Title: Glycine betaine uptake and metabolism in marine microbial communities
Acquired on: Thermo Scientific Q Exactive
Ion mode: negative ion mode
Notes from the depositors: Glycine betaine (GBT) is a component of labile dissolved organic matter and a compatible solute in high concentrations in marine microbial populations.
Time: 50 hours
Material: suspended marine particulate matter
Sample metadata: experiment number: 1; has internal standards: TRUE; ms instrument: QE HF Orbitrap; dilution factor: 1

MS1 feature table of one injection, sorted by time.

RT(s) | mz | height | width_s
98 | 65.9972 | 3.8e5 | 6
98 | 121.0396 | 3.2e5 | 21
98 | 111.0188 | 2.3e5 | 10
98 | 125.0345 | 1.9e5 | 16
98 | 96.0079 | 1.6e5 | 10
98 | 560.8761 | 1.5e5 | 21
98 | 113.0344 | 1.3e5 | 18
99 | 92.0493 | 1.5e5 | 43
100 | 317.1392 | 6.6e5 | 6
100 | 100.0028 | 1.2e5 | 9
100 | 117.0184 | 1.2e5 | 15
100 | 129.0546 | 1.1e5 | 7
100 | 325.1844 | 1.1e5 | 17
100 | 146.0237 | 9.7e4 | 7
101 | 311.1687 | 2.0e5 | 18
101 | 109.0508 | 1.8e5 | 12
101 | 137.9394 | 1.1e5 | 32
101 | 141.0004 | 1.0e5 | 10
104 | 61.0173 | 7.2e5 | 6
104 | 61.0044 | 2.6e5 | 13
104 | 227.9468 | 2.2e5 | 27
105 | 61.0028 | 5.6e5 | 6
105 | 214.0805 | 1.7e5 | 33
106 | 87.0075 | 1.9e5 | 19
107 | 60.8696 | 6.6e5 | 7
107 | 273.1860 | 4.9e5 | 7
107 | 154.0864 | 1.4e5 | 16
107 | 115.0388 | 8.8e4 | 12
108 | 241.1444 | 2.0e5 | 5
109 | 163.0616 | 8.4e5 | 4
109 | 104.0242 | 2.6e5 | 6
109 | 277.1447 | 2.5e5 | 8
109 | 325.2021 | 1.8e5 | 8
109 | 164.0820 | 1.7e5 | 5
110 | 118.9914 | 3.6e5 | 7
110 | 215.1648 | 2.7e5 | 7
110 | 371.0773 | 2.4e5 | 7
110 | 229.1442 | 1.9e5 | 6
110 | 309.1708 | 1.7e5 | 5
111 | 162.9815 | 8.5e5 | 6
111 | 293.1759 | 7.8e5 | 8
111 | 289.1810 | 5.7e5 | 7
111 | 281.2486 | 1.2e5 | 13
112 | 333.2071 | 6.5e5 | 10
112 | 201.1491 | 3.2e5 | 8
112 | 291.1967 | 2.8e5 | 8
112 | 221.1544 | 1.9e5 | 8
112 | 101.0232 | 1.0e5 | 7
113 | 82.0286 | 8.4e5 | 4
113 | 297.1707 | 2.8e5 | 7
113 | 227.9415 | 2.2e5 | 11
113 | 323.2226 | 1.1e5 | 13
113 | 89.0232 | 9.3e4 | 6
114 | 60.9814 | 8.9e5 | 5
114 | 86.0235 | 6.3e5 | 93
114 | 401.0877 | 3.9e5 | 5
114 | 197.1541 | 1.1e5 | 10
115 | 187.1333 | 5.0e5 | 8
115 | 305.1760 | 4.2e5 | 8
115 | 63.9994 | 2.0e5 | 14
115 | 61.0042 | 1.8e5 | 5
115 | 60.9739 | 1.7e5 | 21
115 | 61.0367 | 1.2e5 | 6
115 | 96.9762 | 1.1e5 | 10
116 | 185.1540 | 4.6e5 | 7
116 | 307.1917 | 3.6e5 | 7
116 | 61.0358 | 2.7e5 | 85
116 | 337.2386 | 2.3e5 | 10
116 | 60.9770 | 1.8e5 | 4
116 | 239.1399 | 1.7e5 | 13
117 | 157.0510 | 9.2e5 | 6
117 | 119.0603 | 3.7e5 | 16
117 | 173.0460 | 3.1e5 | 12
117 | 174.0776 | 2.4e5 | 16
117 | 239.1056 | 2.2e5 | 16
117 | 199.0733 | 1.7e5 | 7
118 | 253.1445 | 5.7e5 | 6
118 | 209.1542 | 1.8e5 | 11
118 | 355.2486 | 1.7e5 | 7
118 | 123.9009 | 1.0e5 | 17
119 | 121.0396 | 3.0e5 | 14
119 | 119.0239 | 1.4e5 | 14
119 | 118.9257 | 1.0e5 | 7
120 | 227.9386 | 2.3e5 | 25
121 | 74.0234 | 2.6e5 | 14
121 | 349.2019 | 1.8e5 | 9
121 | 96.0079 | 1.2e5 | 17
122 | 117.0187 | 1.4e5 | 7
123 | 171.0668 | 9.4e5 | 8
123 | 118.0399 | 8.8e5 | 13
123 | 147.0666 | 8.2e5 | 12
123 | 186.0778 | 7.7e5 | 8
123 | 159.0667 | 7.5e5 | 7
123 | 189.0774 | 4.4e5 | 9
123 | 173.0824 | 4.2e5 | 8
123 | 96.0555 | 3.9e5 | 13
123 | 162.0776 | 3.6e5 | 14
123 | 89.0133 | 3.4e5 | 9
123 | 116.0242 | 3.2e5 | 14
123 | 184.0621 | 2.8e5 | 16
